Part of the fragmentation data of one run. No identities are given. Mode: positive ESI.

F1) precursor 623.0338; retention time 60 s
289.9444  11
393.9714  18
413.9768  16
455.9876  14
475.9917  22
477.9939  30
540.0071  100
541.0120  19
558.0156  35
623.0322  89

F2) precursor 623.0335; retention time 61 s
331.9539  15
393.9748  19
413.9793  18
455.9846  15
475.9984  22
477.9920  40
540.0082  100
541.0106  17
558.0129  32
623.0331  90

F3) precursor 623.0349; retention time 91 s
331.9554  13
393.9757  26
413.9829  9
455.9849  21
475.9933  22
477.9927  24
540.0071  100
541.0082  13
558.0187  26
623.0322  75

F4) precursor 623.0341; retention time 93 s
351.9580  12
393.9732  15
415.9733  19
455.9899  20
475.9930  30
477.9920  48
540.0088  100
541.0233  11
558.0188  24
623.0331  66

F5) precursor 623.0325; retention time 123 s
393.9662  18
413.9761  15
415.9734  11
455.9912  29
475.9918  20
477.9933  43
540.0070  95
541.0068  14
558.0176  50
623.0330  100

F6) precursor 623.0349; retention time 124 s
351.9587  13
393.9724  22
413.9792  15
415.9713  24
455.9894  29
475.9961  19
477.9896  39
540.0082  100
558.0198  40
623.0338  82

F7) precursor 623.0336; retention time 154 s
289.9398  8
331.9578  10
393.9755  21
455.9891  20
475.9958  28
477.9930  36
540.0070  100
541.0096  10
558.0150  27
623.0322  68

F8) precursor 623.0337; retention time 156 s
393.9723  26
413.9756  15
415.9722  20
455.9884  33
475.9956  23
477.9903  43
540.0065  100
541.0117  21
558.0206  44
623.0315  98

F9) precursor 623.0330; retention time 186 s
331.9536  16
393.9775  26
413.9755  20
415.9746  17
455.9937  30
475.9951  28
477.9893  56
540.0072  100
558.0165  34
623.0325  97

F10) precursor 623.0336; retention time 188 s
331.9534  17
393.9744  17
413.9789  15
455.9901  14
475.9951  16
477.9891  38
540.0089  87
541.0105  18
558.0223  22
623.0350  100

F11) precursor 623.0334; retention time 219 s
331.9547  15
393.9745  32
413.9760  14
455.9876  17
475.9966  27
477.9926  49
540.0071  100
541.0084  12
558.0192  29
623.0325  77

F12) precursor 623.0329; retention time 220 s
291.9361  14
393.9731  32
413.9813  14
455.9861  20
475.9918  24
477.9874  40
540.0087  100
541.0143  21
558.0179  36
623.0323  87

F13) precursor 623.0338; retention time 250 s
393.9744  26
413.9781  16
415.9734  24
455.9925  19
475.9978  27
477.9894  39
540.0092  95
541.0122  18
558.0181  45
623.0345  100

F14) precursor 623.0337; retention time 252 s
331.9525  12
393.9744  40
413.9741  19
415.9698  14
455.9890  35
475.9906  22
477.9868  39
540.0078  94
558.0206  27
623.0334  100

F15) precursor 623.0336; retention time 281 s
393.9723  18
413.9767  15
415.9756  13
455.9885  20
475.9998  17
477.9922  33
540.0077  100
541.0112  13
558.0221  41
623.0313  64

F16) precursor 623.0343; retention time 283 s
331.9590  15
393.9694  21
413.9797  27
415.9740  13
455.9907  13
475.9969  30
477.9944  39
540.0078  100
558.0167  34
623.0321  59

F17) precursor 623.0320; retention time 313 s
331.9522  16
351.9616  13
393.9738  16
415.9778  12
455.9833  16
475.9962  19
477.9897  46
540.0081  100
558.0159  48
623.0383  81

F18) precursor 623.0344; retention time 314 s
351.9644  20
393.9697  22
413.9776  16
415.9696  14
455.9909  17
475.9971  22
477.9898  36
540.0081  100
558.0215  30
623.0353  88

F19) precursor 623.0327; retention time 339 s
274.9338  12
331.9548  26
393.9749  32
415.9783  13
455.9958  13
475.9931  33
477.9878  36
540.0053  100
558.0195  31
623.0357  96

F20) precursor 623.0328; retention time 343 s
123.0395  15
289.9401  14
393.9682  20
413.9775  16
415.9781  30
475.9911  25
477.9896  54
540.0078  100
558.0223  24
623.0312  84

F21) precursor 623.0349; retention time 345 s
331.9538  13
393.9713  19
413.9801  13
415.9718  14
455.9899  21
475.9833  14
477.9904  26
540.0074  100
558.0185  37
623.0325  65

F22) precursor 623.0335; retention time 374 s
309.9555  14
393.9730  22
415.9721  29
455.9861  18
475.9963  19
477.9905  49
540.0078  100
541.0131  12
558.0170  37
623.0346  75

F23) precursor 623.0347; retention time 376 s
331.9534  19
351.9588  20
393.9698  29
413.9820  22
415.9724  17
475.9983  25
477.9947  52
540.0087  100
558.0198  35
623.0308  97

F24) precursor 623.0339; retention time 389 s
123.0395  11
331.9579  14
351.9608  11
413.9742  11
475.9988  22
477.9940  23
540.0071  88
541.0125  11
558.0231  38
623.0338  100

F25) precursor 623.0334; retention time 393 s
290.9221  11
331.9496  15
393.9737  26
415.9735  25
455.9926  17
475.9976  29
477.9907  35
540.0071  90
558.0223  22
623.0321  100

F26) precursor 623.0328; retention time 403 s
393.9660  19
413.9770  30
415.9745  24
455.9888  15
475.9972  43
477.9931  60
540.0085  96
541.0139  21
558.0220  36
623.0311  100

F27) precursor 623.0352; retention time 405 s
331.9574  15
351.9623  15
354.9470  14
393.9724  29
455.9938  14
475.9936  31
477.9953  35
540.0058  100
558.0182  35
623.0310  93

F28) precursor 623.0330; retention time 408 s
123.0392  16
125.9902  15
331.9536  14
393.9715  32
413.9873  15
475.9962  32
477.9919  56
540.0073  84
558.0197  57
623.0318  100

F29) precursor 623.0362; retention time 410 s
351.9605  19
393.9729  20
413.9830  15
415.9715  22
455.9854  16
475.9971  17
477.9916  47
540.0091  100
558.0245  26
623.0331  91

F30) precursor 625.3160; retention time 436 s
393.9737  6
413.9759  4
415.9733  4
455.9957  5
475.9984  8
477.9935  8
540.0081  16
558.0173  7
622.0309  100
623.0353  22

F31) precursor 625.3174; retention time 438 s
137.0584  5
269.9395  5
393.9763  5
455.9968  4
475.9923  5
477.9807  5
540.0057  17
558.0134  5
622.0309  100
623.0331  21

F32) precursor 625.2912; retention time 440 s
123.0388  4
331.9556  4
393.9739  4
413.9804  4
475.9923  6
477.9903  6
540.0073  19
558.0207  6
622.0309  100
623.0339  17

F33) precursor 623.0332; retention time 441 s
237.1103  14
331.9520  14
393.9722  28
415.9761  19
455.9860  18
477.9904  66
520.0035  14
540.0051  100
558.0172  38
623.0317  79

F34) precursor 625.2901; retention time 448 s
209.0757  4
331.9509  4
393.9755  4
455.9881  4
477.9839  6
540.0063  23
541.0222  4
558.0209  7
622.0316  100
623.0361  17

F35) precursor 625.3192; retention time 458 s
123.0387  4
137.0552  4
393.9698  6
415.9756  4
455.9842  3
475.9984  4
477.9894  12
540.0085  23
622.0300  100
623.0334  26

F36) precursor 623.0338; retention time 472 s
123.0393  27
331.9550  15
393.9699  23
413.9704  14
457.9862  17
475.9892  22
477.9872  32
540.0044  100
558.0198  33
623.0317  86

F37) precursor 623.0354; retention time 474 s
123.0406  17
137.0557  12
393.9743  18
413.9771  11
415.9711  18
455.9935  18
477.9913  53
540.0060  97
558.0189  27
623.0316  100

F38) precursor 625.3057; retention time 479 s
237.1071  5
351.9604  4
393.9695  6
413.9801  4
475.9952  4
477.9898  9
540.0106  19
558.0085  4
622.0296  100
623.0324  25

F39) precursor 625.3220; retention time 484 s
123.0402  4
209.0761  5
331.9588  5
335.1871  4
475.9933  7
477.9956  10
540.0063  18
558.0159  8
622.0300  100
623.0363  18

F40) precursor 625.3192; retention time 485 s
97.0607  5
123.0389  10
413.9778  6
455.9886  6
477.9885  9
540.0094  10
541.0117  5
558.0123  8
622.0311  100
623.0342  29

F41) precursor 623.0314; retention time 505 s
123.0401  24
307.1855  17
323.1442  20
393.9726  17
455.9871  26
475.9931  25
477.9938  56
540.0057  88
558.0192  24
623.0358  100

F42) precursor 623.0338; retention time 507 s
181.0815  23
331.9511  21
393.9716  24
413.9748  30
455.9875  31
475.9965  43
477.9913  66
540.0087  98
558.0167  58
623.0331  100

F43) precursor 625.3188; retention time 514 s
123.0410  10
209.0757  5
237.1102  6
475.9956  6
477.9890  8
540.0069  13
541.0051  7
558.0178  10
622.0303  100
623.0359  35

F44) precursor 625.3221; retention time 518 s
123.0393  6
137.0566  4
331.9578  4
393.9708  5
455.9833  5
478.0007  4
540.0093  14
541.0021  7
622.0302  100
623.0290  27

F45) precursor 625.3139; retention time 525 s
137.0578  4
267.1180  4
279.1184  6
393.9694  6
475.9950  5
477.9849  12
540.0063  17
558.0173  9
622.0298  100
623.0350  15

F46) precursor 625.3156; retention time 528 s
323.1479  5
393.9695  5
413.9715  5
455.9862  4
475.9915  6
477.9909  10
540.0076  20
558.0190  9
622.0312  100
623.0347  23

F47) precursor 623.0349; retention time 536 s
123.0400  25
137.0554  18
323.1457  18
393.9702  25
455.9855  18
475.9964  21
477.9922  28
540.0120  100
558.0160  38
623.0344  83

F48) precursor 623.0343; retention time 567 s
123.0399  22
193.0832  24
289.9472  21
295.1230  26
337.1619  23
475.9922  29
477.9934  49
540.0067  100
541.0106  41
623.0316  92

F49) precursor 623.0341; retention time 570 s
209.0786  25
309.1668  23
393.9695  41
415.9752  29
455.9861  35
475.9917  37
477.9925  48
540.0076  93
558.0107  47
623.0292  100

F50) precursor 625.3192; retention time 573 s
123.0424  6
181.0828  6
209.0804  6
237.1080  5
413.9751  7
475.9969  8
540.0129  15
558.0167  7
622.0304  100
623.0332  23

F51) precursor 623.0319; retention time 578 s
123.0397  35
249.1109  12
255.1247  22
331.9504  14
415.9713  15
455.9899  22
477.9949  61
540.0068  100
558.0155  20
623.0319  84

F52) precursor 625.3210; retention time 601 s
123.0387  10
193.0830  8
237.1091  12
279.1207  9
475.9907  8
477.9920  9
540.0049  11
558.0231  12
622.0306  100
623.0350  18

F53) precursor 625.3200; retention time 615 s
123.0384  18
181.0848  10
251.1277  9
295.1498  12
455.9913  10
475.9954  9
477.9953  11
540.0067  9
622.0283  100
623.0298  25

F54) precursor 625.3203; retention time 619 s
123.0407  9
138.0668  8
181.0832  9
253.1089  8
281.1357  8
325.1608  8
477.9858  9
540.0065  20
622.0304  100
623.0363  15

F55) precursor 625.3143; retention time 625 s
137.0538  13
181.0821  7
193.0828  10
255.1237  7
279.1216  7
475.9892  13
477.9899  7
540.0080  11
622.0309  100
623.0300  23

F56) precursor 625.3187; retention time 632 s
121.0601  9
123.0402  11
181.0838  8
209.0765  11
341.1583  9
477.9962  9
540.0105  17
558.0143  9
622.0303  100
623.0312  18

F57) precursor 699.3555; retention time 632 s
123.0389  22
137.0553  8
179.1019  8
181.0827  8
184.0729  100
197.0791  10
209.0785  10
255.1200  10
323.1529  7
339.2899  16

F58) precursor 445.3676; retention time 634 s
109.0621  3
123.0375  11
123.1146  5
137.0568  5
177.0863  4
237.1104  3
253.1419  3
443.2327  3
443.3458  5
445.3665  100

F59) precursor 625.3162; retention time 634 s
123.0373  9
137.0578  13
181.0834  9
209.0781  9
237.1077  8
279.1180  6
477.9890  8
540.0112  15
622.0295  100
623.0305  29

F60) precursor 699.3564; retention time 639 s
123.0399  12
184.0724  100
197.0775  8
209.0796  11
211.0947  9
255.1153  8
267.1260  8
339.2911  27
340.2921  9
341.1577  9

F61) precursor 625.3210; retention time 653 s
123.0402  16
137.0550  9
181.0844  8
193.0814  10
255.1208  8
265.1076  8
325.1677  10
540.0031  11
622.0292  100
623.0343  27

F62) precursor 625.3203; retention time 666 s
123.0391  17
209.0773  12
253.1030  14
267.1221  10
323.1462  12
325.1617  10
477.9869  9
540.0020  20
622.0287  100
623.0283  19

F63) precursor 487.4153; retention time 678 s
121.0602  4
123.0376  5
165.0507  3
167.0648  4
181.0851  3
209.0785  7
223.0929  4
255.1186  7
485.3973  13
487.4139  100

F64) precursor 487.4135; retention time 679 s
109.0629  3
123.0394  6
123.0789  5
137.0546  4
193.0836  3
209.0815  4
253.1065  3
485.3966  16
487.4153  100

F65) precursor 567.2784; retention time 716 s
123.0407  31
137.0558  21
209.0800  13
267.1180  22
282.2803  100
283.2867  19
299.3074  12
310.3122  97
311.3192  25
327.3367  24

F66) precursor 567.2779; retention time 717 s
123.0399  21
137.0558  14
181.0818  17
209.0801  17
282.2812  86
283.2846  13
299.3079  16
310.3117  100
311.3152  30
327.3366  13

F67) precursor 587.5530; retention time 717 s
121.0614  10
123.0385  27
179.0656  9
197.0768  11
209.0780  12
237.1118  9
255.1260  9
529.4609  11
585.4853  21
587.5488  100

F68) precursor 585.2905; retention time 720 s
123.0403  100
137.0574  34
195.0981  44
209.0802  51
237.1101  43
255.1248  36
267.1237  38
325.1656  31
329.1627  36
529.4642  32

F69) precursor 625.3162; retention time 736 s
123.0387  46
137.0579  21
181.0847  26
193.0847  18
197.0766  17
209.0793  24
237.1111  22
255.1189  20
622.0292  100
623.0431  23

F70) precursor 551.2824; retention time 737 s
123.0391  100
137.0556  78
181.0810  51
193.0824  47
223.0957  49
237.1121  53
251.1273  70
267.1239  45
279.1233  46
295.1200  48

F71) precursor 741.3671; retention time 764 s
123.0375  16
137.0557  24
181.0818  15
184.0729  100
221.1126  16
223.0945  17
237.1118  14
253.1075  13
267.1212  13
323.1481  13

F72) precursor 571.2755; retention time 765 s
121.0610  35
123.0402  100
137.0557  66
181.0835  53
183.0632  34
193.0841  61
237.1116  47
255.1214  48
309.1668  34
569.4866  70

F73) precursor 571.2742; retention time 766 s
123.0397  100
181.0824  80
193.0801  40
195.0975  47
209.0768  45
253.1069  41
255.1227  56
313.1638  41
325.1634  42
569.4908  63

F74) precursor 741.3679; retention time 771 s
123.0398  38
137.0558  22
181.0839  15
184.0739  100
197.0766  19
207.0985  15
237.1125  13
255.1250  14
323.1461  15
381.1941  17

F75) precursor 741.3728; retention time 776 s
123.0387  34
137.0572  26
184.0730  100
209.0772  24
237.1086  17
255.1196  15
295.1565  16
311.1501  17
381.1914  15
385.1827  16

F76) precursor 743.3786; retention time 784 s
121.0607  16
123.0398  32
137.0558  32
184.0731  100
209.0796  13
253.1062  15
255.1230  28
267.1158  11
385.1883  14
605.5532  15

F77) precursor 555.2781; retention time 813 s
123.0381  100
137.0551  50
181.0834  62
193.0823  40
195.0991  26
223.0931  30
237.1111  36
255.1214  33
295.1556  28
313.1664  26

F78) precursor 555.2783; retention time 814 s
121.0571  55
123.0381  100
137.0523  45
181.0840  72
193.0832  66
195.0997  52
237.1093  68
267.1213  41
295.1570  43
313.1653  41

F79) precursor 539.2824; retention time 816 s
123.0387  21
137.0539  7
179.1050  8
181.0836  16
193.0830  10
237.1113  10
281.2965  10
282.2800  100
283.2845  26
299.3061  11

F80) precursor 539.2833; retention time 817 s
123.0392  36
137.0548  33
181.0787  15
193.0844  20
195.0991  17
209.0798  17
237.1121  29
282.2804  100
283.2844  15
295.1190  18

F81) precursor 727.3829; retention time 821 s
123.0395  23
181.0813  13
197.0789  12
237.1115  12
255.1197  14
295.1548  15
387.2031  10
685.4380  100
686.4399  34
687.4445  10

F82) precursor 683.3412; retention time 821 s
123.0379  100
137.0568  65
181.0815  53
183.0654  34
193.0851  41
223.0936  40
237.1120  42
255.1196  38
325.1570  37
495.2682  35

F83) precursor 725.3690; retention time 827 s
123.0386  14
137.0550  14
181.0814  12
209.0776  10
255.1188  12
293.1375  9
325.1655  10
685.4385  100
686.4406  38
687.4376  10

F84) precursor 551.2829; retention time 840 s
121.0595  42
123.0388  100
137.0563  54
181.0834  73
193.0820  48
195.1014  78
197.0774  54
235.1292  46
251.1267  49
279.1192  45

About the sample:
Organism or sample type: Homo sapiens
MS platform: maXis
This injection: a blank or control run
This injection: material: sputum; method: Bruker maXis Impact II, C18 reversed-phase LC-MS/MS; extract: ethyl acetate and methanol; clinical group: cystic fibrosis
Study: Longitudinal CF Sputum Samples
